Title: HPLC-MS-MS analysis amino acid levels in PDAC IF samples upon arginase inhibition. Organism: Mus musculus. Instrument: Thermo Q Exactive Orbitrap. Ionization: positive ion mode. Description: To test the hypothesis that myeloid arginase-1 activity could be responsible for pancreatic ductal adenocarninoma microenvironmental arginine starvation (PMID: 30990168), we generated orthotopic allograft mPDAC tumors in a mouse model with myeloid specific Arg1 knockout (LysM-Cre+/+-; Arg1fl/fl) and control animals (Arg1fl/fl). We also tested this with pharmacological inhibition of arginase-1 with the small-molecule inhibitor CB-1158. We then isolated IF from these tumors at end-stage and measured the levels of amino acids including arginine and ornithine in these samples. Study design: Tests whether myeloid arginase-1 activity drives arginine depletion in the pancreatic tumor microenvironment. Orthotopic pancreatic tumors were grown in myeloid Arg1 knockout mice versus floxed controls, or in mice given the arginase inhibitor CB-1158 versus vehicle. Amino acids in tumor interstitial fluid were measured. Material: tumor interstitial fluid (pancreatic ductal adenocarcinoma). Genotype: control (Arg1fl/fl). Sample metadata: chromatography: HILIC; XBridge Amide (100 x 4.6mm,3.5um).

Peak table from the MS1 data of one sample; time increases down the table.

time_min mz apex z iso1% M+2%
8.59 323.217 2.2e6 1 19 -
8.59 136.048 1.9e6 - - -
8.59 91.058 1.6e6 - - -
8.59 265.212 1.5e6 1 16 -
8.59 162.103 9.4e5 - - -
8.61 132.077 3.9e8 1 0 -
8.61 263.146 2.1e7 1 8 1
8.61 133.080 1.7e7 1 1 1
8.61 94.062 9.6e6 - - -
8.61 116.070 7.4e6 - - -
8.61 83.060 6.0e6 - - -
8.61 118.086 4.2e6 - - -
8.61 133.074 3.7e6 1 5 -
8.61 131.082 9.5e5 - - -
8.61 293.181 8.1e5 - - -
8.64 90.055 5.7e7 1 0 -
8.64 411.161 1.0e6 1 12 -
8.66 114.066 4.6e6 - - -
8.68 120.065 2.4e7 1 4 -
8.68 125.076 1.7e7 - - -
8.68 419.215 1.6e6 1 11 -
8.68 74.060 1.6e6 - - -
8.68 84.044 1.1e6 - - -
8.68 308.090 9.5e5 - - -
8.71 389.179 3.7e7 1 12 2
8.71 296.065 2.8e7 1 8 6
8.71 280.092 2.3e7 1 7 1
8.71 326.107 1.4e6 1 12 -
8.73 258.110 5.0e8 1 9 1
8.73 172.067 1.8e6 - - -
8.73 229.154 1.6e6 1 13 -
8.73 166.053 9.3e5 - - -
8.76 184.073 9.6e5 - - -
8.76 90.091 9.3e5 - - -
8.78 148.060 2.5e8 1 6 1
8.78 154.074 1.9e7 - - -
8.78 76.076 7.6e6 - - -
8.78 316.162 4.1e6 1 12 -
8.78 102.055 2.9e6 - - -
8.78 136.064 1.5e6 - - -
8.78 149.057 9.2e5 - - -
8.81 114.066 4.8e6 1 4 -
8.81 333.178 4.4e6 1 12 -
8.81 207.145 1.5e6 1 8 -
8.83 118.061 7.3e6 1 4 -
8.83 137.071 4.9e6 1 8 -
8.83 84.044 3.4e6 1 4 -
8.83 129.066 7.9e5 - - -
8.85 104.070 1.4e7 1 4 -
8.85 76.039 9.2e6 1 2 -
8.85 169.058 1.8e6 1 5 -
8.85 86.060 1.1e6 - - -
8.85 87.044 1.0e6 - - -
8.85 79.043 9.1e5 - - -
8.85 193.154 8.1e5 - - -
8.88 130.050 9.0e7 1 5 -
8.88 76.076 5.1e7 1 3 -
8.88 162.076 4.7e6 1 6 -
8.88 185.032 2.2e6 1 5 9
8.88 101.071 1.1e6 - - -
8.90 147.076 2.1e8 1 0 1
8.90 216.063 4.5e7 1 5 1
8.90 134.045 1.6e7 1 4 -
8.90 148.079 1.3e7 1 1 1
8.90 171.076 3.9e6 1 8 -
8.90 118.086 3.6e6 - - -
8.90 139.055 2.7e6 - - -
8.90 238.045 2.7e6 1 6 -
8.90 254.019 2.1e6 1 5 -
8.90 362.131 1.7e6 1 11 -
8.90 148.073 1.6e6 - - -
8.90 431.118 1.5e6 1 13 -
8.90 151.137 8.2e5 - - -
8.90 260.052 8.0e5 - - -
8.93 146.117 3.8e7 1 7 -
8.93 198.052 1.7e6 1 9 -
8.93 348.069 9.2e5 1 12 -
8.95 151.144 1.0e8 1 6 -
8.95 131.053 3.4e6 - - -
8.97 76.076 4.8e7 - - -
8.97 156.076 3.8e7 1 7 1
8.97 396.174 1.3e6 1 6 -
8.97 117.084 9.8e5 - - -
9.00 133.061 1.4e7 1 4 -
9.00 106.050 4.0e6 1 3 -
9.00 118.079 2.0e6 - - -
9.00 205.081 1.5e6 1 7 -
9.00 110.071 1.1e6 1 9 6
9.02 165.088 4.2e7 - - -
9.02 164.093 3.0e7 1 1 1
9.02 176.103 1.2e7 1 6 1
9.02 159.076 2.8e6 1 9 5
9.02 361.231 2.1e6 - - -
9.02 173.021 1.8e6 1 5 -
9.02 74.078 8.2e5 - - -
9.02 163.089 7.9e5 - - -
9.05 160.133 2.6e8 1 8 -
9.05 181.119 1.3e8 1 1 1
9.05 203.101 5.9e6 - - -
9.05 180.116 4.0e6 - - -
9.05 110.057 3.4e6 - - -
9.05 170.092 2.9e6 1 8 2
9.05 182.116 1.7e6 - - -
9.05 117.084 1.5e6 - - -
9.05 161.130 8.6e5 - - -
9.09 219.075 3.2e7 1 1 6
9.09 214.058 3.0e6 1 6 6
9.09 218.072 1.0e6 - - -
9.09 212.043 8.8e5 - - -
9.12 146.165 3.1e6 1 6 -
9.12 120.103 1.8e6 - - -
9.12 203.044 1.1e6 - - -
9.12 203.223 1.0e6 1 10 -
9.12 194.032 8.5e5 - - -
9.14 104.107 1.5e7 - - -
9.17 198.089 6.2e6 1 8 6
9.17 257.031 3.4e6 - - -
9.17 114.031 1.2e6 - - -
9.17 181.961 1.0e6 - - -
9.19 136.940 1.1e8 - - -
9.19 166.951 3.9e6 - - -
9.19 296.065 2.9e6 1 9 11
9.19 122.924 9.9e5 - - -
9.19 248.932 8.9e5 - - -
9.21 174.886 1.3e6 - - -
9.21 479.055 9.8e5 1 18 14
9.24 79.990 1.2e7 - - -
9.24 212.842 1.7e6 - - -
9.26 94.930 4.0e6 - - -
9.26 136.934 1.2e6 - - -
9.29 176.875 9.9e6 1 1 20
9.29 290.883 1.9e6 1 5 30
9.29 308.849 1.1e6 - - -
9.29 114.893 1.0e6 - - -
9.29 372.828 1.0e6 1 7 37
9.31 430.870 1.2e7 1 8 34
9.31 112.896 3.7e6 - - -
9.31 136.934 1.3e6 - - -
9.34 332.893 4.7e7 1 6 28
9.34 79.990 1.4e7 1 2 10
9.34 122.924 1.7e6 - - -
9.34 318.878 1.4e6 1 6 29
9.34 336.889 1.2e6 1 8 7
9.34 220.901 1.1e6 - - -
9.36 136.940 2.0e8 1 2 15
9.36 234.917 9.1e7 1 4 22
9.36 116.070 2.8e6 - - -
9.36 118.086 1.7e6 - - -
9.36 238.913 1.2e6 - - -
9.36 140.936 1.1e6 - - -
9.38 414.896 1.6e7 1 8 26
9.38 356.855 8.4e5 - - -
9.41 316.920 4.7e7 1 6 21
9.41 496.899 5.1e6 1 9 10
9.41 274.909 1.6e6 - - -
9.41 302.904 1.1e6 1 7 21
9.43 218.943 7.8e7 1 4 15
9.43 398.922 1.8e7 1 9 19
9.43 340.881 9.7e5 - - -
9.43 78.956 8.7e5 - - -
9.45 64.016 1.9e7 - - -
9.45 480.926 9.3e6 1 11 21
9.45 160.901 3.8e6 - - -
9.45 258.935 1.6e6 1 5 12
9.45 286.930 1.3e6 - - -
9.48 300.946 5.9e7 1 6 14
9.48 382.949 2.6e7 1 8 12
9.48 161.993 1.7e6 - - -
9.48 324.907 1.3e6 - - -
9.48 180.987 9.7e5 - - -
9.50 120.966 5.5e7 1 2 7
9.50 464.952 1.4e7 1 10 16
9.50 144.927 3.4e6 - - -
9.50 150.977 1.6e6 - - -
9.53 202.969 8.5e7 1 4 7
9.53 105.995 2.7e6 - - -
9.55 284.972 1.1e8 1 6 7
9.55 242.961 2.5e6 1 4 6
9.55 308.933 2.2e6 1 6 8
9.55 90.055 1.8e6 - - -
9.57 366.975 5.1e7 1 8 6
9.57 64.016 5.0e7 - - -
9.57 448.978 2.8e7 1 10 6
9.57 270.956 2.2e6 1 8 8
9.57 390.936 1.2e6 1 8 -
9.57 352.959 8.3e5 - - -
9.62 104.992 1.7e8 - - -
9.64 64.016 5.9e7 - - -
9.67 254.983 4.3e6 1 6 -
9.67 186.986 2.2e6 - - -
9.67 172.980 1.4e6 - - -
9.67 299.008 1.4e6 1 10 -
9.67 106.996 8.2e5 - - -
9.76 90.977 1.0e6 - - -
9.78 104.992 2.1e8 1 2 -
9.78 64.016 6.2e7 1 3 -
9.78 146.019 4.1e7 1 4 1
9.78 105.042 2.7e7 - - -
9.78 228.022 3.3e6 - - -
9.78 418.988 9.5e5 1 17 -
9.81 186.995 2.8e8 1 4 1
9.81 268.998 2.6e8 1 7 1
9.81 351.001 1.0e8 1 8 2
9.81 433.004 6.3e7 1 10 2
9.81 135.003 4.1e6 - - -
9.81 244.954 1.8e6 - - -
9.81 336.985 1.3e6 - - -
9.81 217.006 9.7e5 - - -
9.81 326.956 9.0e5 - - -
9.85 186.992 4.9e6 - - -
9.85 186.987 2.4e6 - - -
9.85 186.988 2.0e6 - - -
9.85 106.045 1.3e6 - - -
9.85 82.026 9.2e5 - - -
9.88 105.995 4.3e6 - - -
9.90 187.004 1.7e6 - - -
9.90 104.996 1.2e6 - - -
9.95 64.016 5.6e7 - - -
9.95 105.042 2.4e7 - - -
10.06 165.013 2.9e6 - - -
10.06 104.996 1.0e6 - - -
10.09 64.016 4.6e7 - - -
10.09 135.003 3.6e6 - - -
10.09 270.977 1.1e6 1 7 -
10.11 292.959 8.7e6 1 5 -
10.11 374.962 4.5e6 1 8 3
10.11 456.965 1.7e6 1 13 -
10.11 289.975 1.2e6 - - -
10.11 371.978 8.7e5 - - -
10.13 64.016 5.0e7 - - -
10.13 226.988 9.6e6 1 4 2
10.13 207.972 2.0e6 1 4 -
10.16 104.997 9.6e5 - - -
10.18 104.988 9.2e5 - - -
10.20 128.953 1.5e7 1 1 -
10.20 80.948 1.0e6 - - -
10.23 64.016 4.3e7 - - -
10.23 62.982 2.0e6 - - -
10.23 106.971 1.0e6 - - -
10.30 185.990 3.0e6 - - -
10.32 83.060 3.7e6 - - -
10.32 164.930 1.7e6 - - -
10.37 164.008 3.1e6 - - -
10.37 142.948 1.8e6 - - -
10.37 392.042 8.5e5 1 11 -
10.39 228.037 2.5e6 1 5 -
10.39 310.040 1.7e6 1 7 -
10.39 288.058 1.1e6 1 9 -
10.47 78.956 1.1e6 - - -
10.49 114.066 1.8e6 1 6 -
10.49 116.071 1.8e6 - - -
10.54 112.087 7.8e6 1 5 -
10.59 206.055 1.1e7 1 5 1
10.59 142.026 6.5e6 - - -
10.59 104.107 2.4e6 - - -
10.59 129.102 1.3e6 1 7 -
10.66 64.016 4.1e6 - - -
10.66 114.066 1.8e6 - - -
10.66 116.070 1.8e6 - - -
10.66 90.055 1.8e6 - - -
10.74 83.060 3.5e6 - - -
10.74 222.029 3.3e6 - - -
10.74 118.086 1.8e6 - - -
10.74 203.223 1.2e6 1 10 -
10.81 116.071 2.0e6 - - -
10.81 90.055 1.9e6 - - -
10.81 114.066 1.8e6 - - -
10.86 184.073 4.1e7 1 5 1
10.89 116.071 1.9e6 - - -
10.89 118.086 1.8e6 - - -
11.07 83.060 3.3e6 - - -
11.17 90.055 1.7e6 - - -
11.17 81.045 8.3e5 - - -
11.22 90.055 1.8e6 - - -
11.27 83.060 3.4e6 - - -
11.29 104.107 1.2e6 - - -
11.50 83.060 2.6e6 - - -
11.65 203.150 8.9e6 1 8 -
11.65 121.081 1.1e6 - - -
11.68 83.060 3.0e6 - - -
11.68 75.076 2.3e6 - - -
11.75 123.055 8.6e5 - - -
11.78 118.086 1.7e6 - - -
11.78 104.107 8.2e5 - - -
11.80 140.108 1.5e8 1 0 -
11.80 122.084 5.0e7 - - -
11.80 133.097 9.2e6 1 5 1
11.80 139.105 5.2e6 - - -
11.80 116.071 4.3e6 1 5 -
11.80 114.066 1.8e6 - - -
11.80 90.055 1.8e6 - - -
11.80 121.081 1.7e6 - - -
11.80 139.111 1.5e6 1 15 2
11.80 115.086 1.1e6 1 6 -
11.80 279.208 9.2e5 - - -
11.83 140.103 8.4e5 1 3 -
11.85 122.097 1.8e7 - - -
11.87 75.076 3.5e6 - - -
11.87 83.060 3.1e6 - - -
11.87 115.087 9.7e5 1 7 -
11.87 140.102 9.3e5 - - -
11.95 246.181 3.9e6 1 12 -
12.05 83.060 3.3e6 - - -
12.07 357.249 1.6e6 1 19 3
12.10 185.127 3.2e7 - - -
12.10 147.113 2.2e7 1 7 -
12.10 155.127 1.1e7 - - -
12.10 130.086 6.3e6 1 5 -
12.10 118.086 1.7e6 - - -
12.10 137.103 1.6e6 1 7 -
12.12 189.159 8.5e6 1 9 -
12.20 161.128 3.1e6 1 7 -
12.20 75.076 2.3e6 - - -
12.20 118.086 1.6e6 - - -
12.20 184.124 1.4e6 - - -
12.20 137.103 1.4e6 - - -
12.37 155.127 5.5e6 - - -
12.40 116.071 2.3e6 - - -
12.45 90.055 1.6e6 - - -
12.49 83.060 3.0e6 - - -
12.60 122.097 5.2e6 - - -
12.96 175.144 8.0e5 1 7 -
13.03 157.170 1.7e6 1 8 -
13.13 90.055 1.4e6 - - -
13.44 81.045 8.2e5 - - -
13.47 83.060 3.5e6 - - -
13.93 83.060 4.0e6 - - -
14.03 83.060 4.0e6 - - -
14.06 118.086 1.4e6 - - -
14.19 81.045 9.3e5 - - -
14.62 90.055 9.8e5 - - -
14.62 81.045 9.5e5 - - -
14.72 118.086 1.3e6 - - -
14.72 81.045 9.8e5 - - -
